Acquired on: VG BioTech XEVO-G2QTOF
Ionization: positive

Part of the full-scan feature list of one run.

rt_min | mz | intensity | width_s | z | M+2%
12.25 | 231.095 | 1.6e2 | 7 | - | -
12.25 | 321.139 | 1.3e2 | 4 | - | -
12.25 | 399.207 | 1.3e2 | 6 | - | -
12.25 | 102.073 | 1.3e2 | 6 | - | -
12.29 | 465.340 | 2.0e2 | 3 | - | -
12.29 | 354.407 | 2.0e2 | 4 | - | -
12.29 | 143.123 | 1.6e2 | 3 | - | -
12.30 | 273.112 | 1.1e2 | 5 | - | -
12.30 | 281.294 | 1.1e2 | 4 | - | -
12.31 | 399.198 | 2.6e2 | 7 | - | -
12.32 | 122.925 | 1.8e2 | 9 | - | -
12.32 | 350.186 | 1.3e2 | 5 | - | -
12.32 | 132.137 | 1.1e2 | 8 | - | -
12.32 | 111.020 | 2.6e2 | 7 | - | -
12.32 | 112.086 | 1.7e2 | 4 | - | -
12.32 | 198.148 | 1.5e2 | 3 | - | -
12.32 | 369.209 | 1.4e2 | 6 | - | -
12.32 | 413.174 | 1.3e2 | 5 | - | -
12.32 | 349.194 | 1.2e2 | 4 | - | -
12.33 | 235.134 | 1.5e2 | 3 | - | -
12.33 | 182.190 | 1.4e2 | 1 | - | -
12.33 | 425.164 | 1.2e2 | 3 | - | -
12.34 | 349.184 | 3.4e2 | 2 | - | -
12.34 | 254.153 | 3.3e2 | 10 | - | -
12.34 | 365.169 | 2.7e2 | 5 | - | -
12.34 | 367.196 | 2.2e2 | 5 | - | -
12.34 | 235.183 | 2.0e2 | 7 | - | -
12.34 | 275.129 | 1.2e2 | 5 | - | -
12.35 | 381.159 | 1.8e2 | 5 | - | -
12.35 | 100.074 | 1.7e2 | 3 | - | -
12.35 | 86.079 | 1.1e2 | 6 | - | -
12.36 | 231.097 | 2.3e2 | 4 | - | -
12.36 | 429.242 | 1.4e2 | 5 | - | -
12.36 | 129.064 | 1.3e2 | 12 | - | -
12.36 | 207.152 | 1.2e2 | 4 | - | -
12.38 | 383.185 | 1.2e2 | 5 | - | -
12.38 | 336.196 | 1.2e2 | 4 | - | -
12.38 | 354.409 | 2.4e2 | 7 | - | -
12.38 | 365.181 | 2.4e2 | 5 | - | -
12.38 | 132.139 | 2.2e2 | 6 | - | -
12.38 | 136.022 | 1.8e2 | 7 | - | -
12.38 | 409.169 | 1.6e2 | 7 | - | -
12.38 | 391.037 | 1.3e2 | 4 | - | -
12.39 | 525.234 | 1.4e2 | 5 | - | -
12.39 | 277.110 | 1.2e2 | 5 | - | -
12.39 | 338.343 | 1.1e2 | 4 | - | -
12.40 | 367.189 | 3.3e2 | 18 | - | -
12.40 | 337.211 | 1.8e2 | 5 | - | -
12.42 | 111.020 | 2.4e2 | 4 | - | -
12.42 | 100.078 | 1.7e2 | 5 | - | -
12.42 | 351.186 | 1.7e2 | 3 | - | -
12.43 | 153.142 | 3.0e2 | 6 | - | -
12.43 | 537.163 | 1.7e2 | 4 | - | -
12.43 | 565.147 | 1.7e2 | 13 | - | -
12.43 | 191.961 | 1.3e2 | 10 | - | -
12.43 | 142.098 | 1.2e2 | 4 | - | -
12.44 | 366.375 | 2.1e2 | 4 | - | -
12.44 | 122.925 | 1.6e2 | 4 | - | -
12.44 | 377.136 | 1.2e2 | 5 | - | -
12.45 | 425.158 | 2.7e2 | 3 | - | -
12.45 | 728.183 | 1.2e2 | 4 | - | -
12.45 | 560.093 | 2.4e2 | 5 | 1 | -
12.45 | 525.223 | 2.1e2 | 3 | - | -
12.45 | 231.098 | 1.8e2 | 3 | - | -
12.45 | 233.076 | 1.6e2 | 2 | - | -
12.45 | 60.044 | 1.5e2 | 3 | - | -
12.45 | 538.172 | 1.2e2 | 2 | - | -
12.46 | 569.367 | 3.9e2 | 7 | - | -
12.46 | 240.159 | 3.4e2 | 4 | - | -
12.46 | 705.143 | 1.2e2 | 3 | - | -
12.47 | 363.154 | 1.5e2 | 5 | - | -
12.47 | 281.251 | 1.3e2 | 3 | - | -
12.47 | 200.164 | 1.2e2 | 5 | - | -
12.47 | 142.094 | 1.1e2 | 4 | - | -
12.48 | 170.093 | 1.7e2 | 7 | - | -
12.48 | 347.180 | 1.6e2 | 4 | - | -
12.49 | 337.218 | 1.9e2 | 2 | - | -
12.49 | 381.168 | 1.7e2 | 2 | - | -
12.49 | 122.927 | 1.3e2 | 4 | - | -
12.49 | 425.150 | 1.2e2 | 2 | - | -
12.50 | 559.105 | 2.9e2 | 4 | 1 | -
12.50 | 207.164 | 2.1e2 | 3 | - | -
12.50 | 102.072 | 1.4e2 | 14 | - | -
12.50 | 443.149 | 1.2e2 | 4 | - | -
12.51 | 399.191 | 1.9e2 | 3 | - | -
12.51 | 275.126 | 1.5e2 | 3 | - | -
12.51 | 559.084 | 3.6e2 | 6 | - | -
12.51 | 391.047 | 2.5e2 | 2 | - | -
12.51 | 289.149 | 1.5e2 | 2 | - | -
12.52 | 129.065 | 2.1e2 | 5 | - | -
12.52 | 415.198 | 1.5e2 | 5 | - | -
12.52 | 449.108 | 1.2e2 | 6 | - | -
12.53 | 351.200 | 3.1e2 | 2 | 1 | -
12.53 | 136.021 | 2.1e2 | 8 | - | -
12.53 | 337.198 | 1.5e2 | 4 | - | -
12.53 | 122.921 | 1.3e2 | 5 | - | -
12.53 | 349.176 | 3.5e2 | 10 | - | -
12.53 | 170.098 | 1.9e2 | 21 | - | -
12.53 | 182.186 | 1.2e2 | 4 | - | -
12.54 | 536.174 | 3.6e2 | 5 | - | -
